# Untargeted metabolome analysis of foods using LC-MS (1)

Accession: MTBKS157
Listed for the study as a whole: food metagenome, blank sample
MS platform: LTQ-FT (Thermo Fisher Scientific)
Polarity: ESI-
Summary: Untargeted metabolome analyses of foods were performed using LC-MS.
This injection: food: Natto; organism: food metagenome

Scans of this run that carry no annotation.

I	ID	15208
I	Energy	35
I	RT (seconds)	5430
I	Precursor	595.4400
#mass,Relative
223.004,22.5
241.066,46.3
279.320,26.6
299.275,100.0
315.083,73.6
333.085,7.5
577.468,19.0

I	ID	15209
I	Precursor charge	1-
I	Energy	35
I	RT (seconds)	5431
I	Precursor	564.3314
#mass,Relative
504.402,100.0
505.393,21.3

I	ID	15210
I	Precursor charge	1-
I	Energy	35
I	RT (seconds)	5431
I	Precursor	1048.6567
#mass,Relative
339.205,4.2
568.277,3.9
706.590,3.5
776.538,4.6
794.529,16.1
829.406,5.3
1012.658,14.2
1030.640,100.0

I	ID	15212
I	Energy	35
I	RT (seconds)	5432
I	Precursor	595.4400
#mass,Relative
222.984,18.0
241.099,34.4
279.277,24.0
299.356,100.0
315.076,60.0
333.105,8.0
577.589,19.7

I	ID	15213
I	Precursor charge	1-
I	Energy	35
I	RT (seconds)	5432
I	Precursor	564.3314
#mass,Relative
504.369,100.0
505.333,20.1

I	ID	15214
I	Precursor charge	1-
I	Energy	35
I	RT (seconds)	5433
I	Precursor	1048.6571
#mass,Relative
452.380,5.6
706.513,17.7
776.429,3.5
794.529,3.2
1012.594,11.8
1030.595,100.0

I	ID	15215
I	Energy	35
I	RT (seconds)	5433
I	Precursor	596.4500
#mass,Relative
222.995,31.3
241.034,59.0
241.993,3.9
279.274,33.3
280.317,7.6
299.295,66.7
315.121,100.0
316.074,7.9
333.108,11.6
577.512,11.8

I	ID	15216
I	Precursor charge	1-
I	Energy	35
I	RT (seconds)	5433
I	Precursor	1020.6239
#mass,Relative
339.233,5.2
452.429,5.5
692.567,16.2
762.539,3.8
780.453,4.0
859.631,3.1
984.647,12.5
1002.575,100.0

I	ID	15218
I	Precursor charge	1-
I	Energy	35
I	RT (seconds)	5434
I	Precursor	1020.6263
#mass,Relative
339.360,3.9
452.427,5.6
692.531,15.4
762.504,3.2
780.593,4.3
984.566,15.2
1002.575,100.0

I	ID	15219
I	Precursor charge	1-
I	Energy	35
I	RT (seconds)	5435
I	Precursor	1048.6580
#mass,Relative
339.239,4.8
452.334,5.1
706.583,15.1
794.491,4.7
1012.594,13.1
1030.593,100.0

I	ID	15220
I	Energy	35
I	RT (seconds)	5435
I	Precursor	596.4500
#mass,Relative
223.001,29.7
241.009,55.6
242.079,3.4
279.260,32.9
280.329,5.7
299.334,75.4
315.096,100.0
316.136,7.4
333.147,9.8
577.521,16.1

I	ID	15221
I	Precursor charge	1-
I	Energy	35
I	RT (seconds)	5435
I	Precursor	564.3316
#mass,Relative
504.362,100.0
505.328,21.8

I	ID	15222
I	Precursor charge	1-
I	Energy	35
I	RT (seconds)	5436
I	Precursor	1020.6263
#mass,Relative
339.338,4.7
452.350,6.1
692.604,13.0
693.641,14.0
781.511,3.2
984.598,4.7
985.666,13.3
1002.622,50.0
1003.678,100.0

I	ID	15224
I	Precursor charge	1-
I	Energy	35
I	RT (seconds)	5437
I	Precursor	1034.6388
#mass,Relative
339.280,5.4
452.375,8.1
692.567,20.4
693.559,13.3
776.468,4.1
794.555,5.0
998.591,11.0
999.701,13.7
1016.603,100.0
1017.581,96.4

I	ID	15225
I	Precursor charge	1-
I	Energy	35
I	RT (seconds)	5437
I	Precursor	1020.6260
#mass,Relative
339.334,5.4
452.420,6.8
692.483,20.5
762.460,4.7
780.579,4.2
984.590,13.3
1002.560,100.0

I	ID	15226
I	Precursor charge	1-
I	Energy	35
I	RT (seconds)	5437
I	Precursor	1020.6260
#mass,Relative
339.235,3.7
452.360,7.1
692.570,13.8
693.545,11.0
984.617,7.3
985.631,11.9
1002.628,66.6
1003.595,100.0

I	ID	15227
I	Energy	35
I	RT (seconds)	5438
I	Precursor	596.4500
#mass,Relative
223.000,27.7
241.087,53.0
279.285,32.9
280.343,6.2
299.294,92.7
300.360,8.8
315.068,100.0
316.076,10.1
333.088,9.5
577.554,16.4

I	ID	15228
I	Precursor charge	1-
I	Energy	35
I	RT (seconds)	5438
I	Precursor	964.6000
#mass,Relative
339.365,6.5
452.444,4.0
622.558,18.6
928.647,15.4
946.573,100.0

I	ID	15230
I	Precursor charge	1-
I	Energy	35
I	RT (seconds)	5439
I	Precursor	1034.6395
#mass,Relative
339.265,4.3
452.361,5.2
692.538,17.0
776.626,4.3
794.542,4.9
998.594,12.6
1016.585,100.0

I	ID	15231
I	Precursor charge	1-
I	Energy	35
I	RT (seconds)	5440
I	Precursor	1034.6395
#mass,Relative
339.310,5.3
452.340,8.8
692.538,19.1
693.588,10.1
776.507,4.0
794.544,4.4
998.620,12.0
999.731,12.8
1016.617,100.0
1017.570,87.5

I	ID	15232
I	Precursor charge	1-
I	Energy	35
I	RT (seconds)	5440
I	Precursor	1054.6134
#mass,Relative
678.461,4.9
972.636,20.6
990.593,100.0
1018.613,3.4
1035.844,6.0
1036.608,36.3
1039.505,5.9

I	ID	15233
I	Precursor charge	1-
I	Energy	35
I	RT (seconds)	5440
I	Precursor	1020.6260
#mass,Relative
339.236,4.9
452.347,8.1
453.360,3.7
692.581,17.1
693.610,10.2
763.569,3.2
984.609,8.7
985.635,14.1
1002.645,80.7
1003.667,100.0

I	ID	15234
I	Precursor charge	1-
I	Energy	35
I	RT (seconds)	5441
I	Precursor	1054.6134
#mass,Relative
679.591,5.6
972.395,6.7
973.566,16.8
990.641,25.0
991.625,100.0
1019.654,3.8
1036.582,10.0
1037.495,39.2
1040.465,9.2

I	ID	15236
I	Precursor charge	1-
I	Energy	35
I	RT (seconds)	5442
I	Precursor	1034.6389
#mass,Relative
339.266,3.5
452.447,5.6
692.547,16.6
776.507,5.1
794.480,4.4
998.685,12.4
1016.601,100.0

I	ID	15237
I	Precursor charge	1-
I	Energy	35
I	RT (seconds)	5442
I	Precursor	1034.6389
#mass,Relative
339.292,6.2
452.396,8.2
692.521,18.9
693.559,10.0
776.510,3.4
794.603,5.3
998.601,11.8
999.644,11.3
1016.643,100.0
1017.575,81.9

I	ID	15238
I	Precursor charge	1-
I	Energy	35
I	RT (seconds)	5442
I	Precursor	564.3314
#mass,Relative
504.363,100.0

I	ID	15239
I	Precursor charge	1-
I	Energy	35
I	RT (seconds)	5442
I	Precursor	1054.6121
#mass,Relative
678.699,6.1
972.614,25.0
990.614,100.0
1018.771,3.1
1035.740,4.5
1036.530,41.0
1039.528,5.3

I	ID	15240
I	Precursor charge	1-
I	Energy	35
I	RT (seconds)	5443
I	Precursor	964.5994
#mass,Relative
339.289,5.1
452.358,5.7
622.484,21.4
665.492,3.2
776.607,3.9
794.476,3.7
928.659,13.4
946.522,100.0

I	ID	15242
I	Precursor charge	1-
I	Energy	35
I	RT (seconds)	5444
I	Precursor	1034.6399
#mass,Relative
339.209,4.2
452.459,6.3
692.608,16.7
776.574,3.3
794.482,6.0
998.695,12.3
1016.557,100.0

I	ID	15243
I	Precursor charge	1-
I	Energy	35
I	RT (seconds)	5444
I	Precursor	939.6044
#mass,Relative
710.575,19.0
808.495,42.5
903.619,4.1
921.601,100.0

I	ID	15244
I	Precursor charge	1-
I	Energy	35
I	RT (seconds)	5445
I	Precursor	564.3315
#mass,Relative
504.358,100.0

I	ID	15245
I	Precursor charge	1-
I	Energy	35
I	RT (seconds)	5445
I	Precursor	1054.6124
#mass,Relative
678.551,5.6
972.586,21.7
990.603,100.0
1018.511,4.1
1035.844,5.0
1036.617,35.2
1039.554,4.3

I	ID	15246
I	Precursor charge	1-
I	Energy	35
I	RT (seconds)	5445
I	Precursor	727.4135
#mass,Relative
397.194,9.9
681.268,100.0
682.166,3.2

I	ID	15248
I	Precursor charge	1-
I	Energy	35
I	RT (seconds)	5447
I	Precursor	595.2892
#mass,Relative
222.935,15.0
241.080,28.7
279.342,20.0
299.252,100.0
315.081,52.9
333.150,5.6
577.582,22.6

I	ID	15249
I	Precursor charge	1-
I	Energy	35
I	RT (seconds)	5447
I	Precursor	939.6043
#mass,Relative
339.296,3.0
710.576,16.6
808.508,40.2
921.544,100.0

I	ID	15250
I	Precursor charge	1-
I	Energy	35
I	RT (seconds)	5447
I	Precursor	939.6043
#mass,Relative
339.280,4.5
710.634,18.5
711.566,8.2
808.568,48.9
809.595,20.3
921.612,100.0
922.584,58.7

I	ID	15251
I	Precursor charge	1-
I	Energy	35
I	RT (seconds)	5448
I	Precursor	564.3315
#mass,Relative
504.361,100.0

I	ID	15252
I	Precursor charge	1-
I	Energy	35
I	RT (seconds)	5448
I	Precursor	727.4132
#mass,Relative
397.248,7.0
681.346,100.0

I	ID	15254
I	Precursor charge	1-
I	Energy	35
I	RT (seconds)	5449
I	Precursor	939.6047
#mass,Relative
339.271,3.4
710.590,16.3
808.515,43.3
903.654,3.2
921.606,100.0

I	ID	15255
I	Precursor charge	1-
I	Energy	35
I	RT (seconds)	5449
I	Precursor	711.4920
#mass,Relative
222.181,4.6
240.205,11.3
340.384,5.9
354.256,3.5
453.358,100.0
495.384,61.8
513.438,22.5
564.517,8.6
675.496,20.3
693.472,45.4

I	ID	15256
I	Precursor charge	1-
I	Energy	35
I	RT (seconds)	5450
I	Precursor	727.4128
#mass,Relative
397.130,9.4
447.250,3.6
681.324,100.0

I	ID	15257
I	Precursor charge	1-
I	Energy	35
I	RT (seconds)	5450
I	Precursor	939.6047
#mass,Relative
339.313,3.4
710.585,17.9
711.607,7.5
808.540,49.6
809.521,18.2
921.601,100.0
922.596,50.3

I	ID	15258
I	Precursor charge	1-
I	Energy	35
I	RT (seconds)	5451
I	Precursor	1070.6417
#mass,Relative
710.607,4.7
987.574,3.1
1005.147,11.2
1005.825,23.1
1006.680,9.1
1034.182,5.1
1034.825,4.1
1052.517,100.0

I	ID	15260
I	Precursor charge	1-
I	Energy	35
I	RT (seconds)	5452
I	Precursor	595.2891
#mass,Relative
223.090,15.2
241.054,21.7
279.290,19.0
299.271,100.0
315.090,43.9
333.181,5.6
577.597,20.0

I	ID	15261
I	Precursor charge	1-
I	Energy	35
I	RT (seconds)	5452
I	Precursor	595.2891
#mass,Relative
222.974,11.5
240.996,27.1
279.234,14.7
299.281,100.0
300.282,7.1
315.093,50.5
316.141,3.7
333.224,4.2
577.574,18.5
578.594,3.1

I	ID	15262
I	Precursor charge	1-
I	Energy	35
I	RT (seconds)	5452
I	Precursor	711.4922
#mass,Relative
222.122,4.8
240.207,11.5
340.369,7.6
451.427,5.2
453.335,100.0
495.315,54.1
513.429,21.5
564.525,9.0
675.483,17.0
693.545,45.0

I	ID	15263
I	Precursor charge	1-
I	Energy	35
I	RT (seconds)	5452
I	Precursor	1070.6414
#mass,Relative
710.638,7.4
854.448,4.7
1004.626,3.6
1005.650,16.6
1006.710,15.0
1034.558,7.3
1052.003,20.9
1052.625,100.0

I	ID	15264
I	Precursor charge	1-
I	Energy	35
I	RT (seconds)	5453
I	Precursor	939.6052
#mass,Relative
339.118,4.6
710.748,8.2
711.607,10.2
808.519,26.4
809.558,45.2
903.516,3.1
904.741,4.4
921.569,38.0
922.582,100.0

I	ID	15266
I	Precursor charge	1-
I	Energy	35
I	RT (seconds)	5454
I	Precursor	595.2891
#mass,Relative
223.049,10.0
241.037,26.3
299.343,100.0
315.166,43.6
333.115,4.1
577.625,19.5

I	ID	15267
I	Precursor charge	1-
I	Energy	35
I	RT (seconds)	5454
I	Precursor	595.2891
#mass,Relative
222.993,13.7
241.088,29.7
279.262,14.5
299.256,100.0
300.359,7.3
315.079,55.2
333.197,6.2
577.530,20.4
578.540,4.3

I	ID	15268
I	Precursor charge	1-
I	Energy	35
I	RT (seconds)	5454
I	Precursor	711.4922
#mass,Relative
222.174,6.0
240.172,10.0
340.227,6.1
451.482,4.4
453.346,100.0
495.313,60.3
513.433,25.3
564.576,9.7
675.461,18.4
693.529,46.3

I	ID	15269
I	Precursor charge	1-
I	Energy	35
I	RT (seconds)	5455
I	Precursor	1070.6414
#mass,Relative
710.646,5.6
854.547,3.6
1004.614,3.3
1005.673,20.9
1006.685,10.1
1034.626,8.6
1051.643,10.1
1052.715,100.0

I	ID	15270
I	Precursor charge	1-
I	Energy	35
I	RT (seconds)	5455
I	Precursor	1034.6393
#mass,Relative
339.350,5.7
452.375,4.9
692.566,4.0
693.612,8.7
694.671,13.6
794.397,3.2
999.593,6.0
1000.606,13.1
1017.627,57.2
1018.620,100.0

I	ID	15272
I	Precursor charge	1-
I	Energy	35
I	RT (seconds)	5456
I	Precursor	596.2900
#mass,Relative
223.111,19.8
241.112,34.5
279.329,20.8
299.271,100.0
315.089,54.4
316.161,3.4
333.236,5.5
577.618,18.3
578.632,4.2

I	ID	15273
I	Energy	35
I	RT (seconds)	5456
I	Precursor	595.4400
#mass,Relative
223.057,13.4
241.010,41.3
279.290,22.8
299.361,100.0
315.158,51.7
333.167,5.9
577.631,20.5

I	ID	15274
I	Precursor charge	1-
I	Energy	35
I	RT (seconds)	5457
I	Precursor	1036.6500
#mass,Relative
339.256,4.6
452.341,8.0
692.512,4.8
693.559,11.3
694.567,13.0
794.647,3.9
999.622,9.3
1000.610,11.4
1017.613,77.0
1018.581,100.0

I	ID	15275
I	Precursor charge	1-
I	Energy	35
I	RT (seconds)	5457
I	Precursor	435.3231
#mass,Relative
131.076,11.2
173.057,100.0
349.343,5.8
375.447,10.8
391.386,22.8

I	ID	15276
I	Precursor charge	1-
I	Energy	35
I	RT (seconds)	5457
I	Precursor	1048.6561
#mass,Relative
452.477,7.4
706.605,15.2
776.489,3.3
794.560,7.9
808.623,15.2
826.616,8.4
1012.532,12.9
1030.574,100.0

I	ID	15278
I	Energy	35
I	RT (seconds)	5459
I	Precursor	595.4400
#mass,Relative
223.079,16.0
241.000,42.1
279.266,26.8
299.343,100.0
315.164,62.5
333.167,7.9
577.479,24.1

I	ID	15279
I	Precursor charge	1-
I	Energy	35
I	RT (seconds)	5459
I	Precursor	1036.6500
#mass,Relative
339.301,4.8
452.302,8.7
692.584,6.1
693.578,10.3
694.586,13.6
794.568,4.4
999.700,9.5
1000.709,14.0
1017.613,81.3
1018.619,100.0
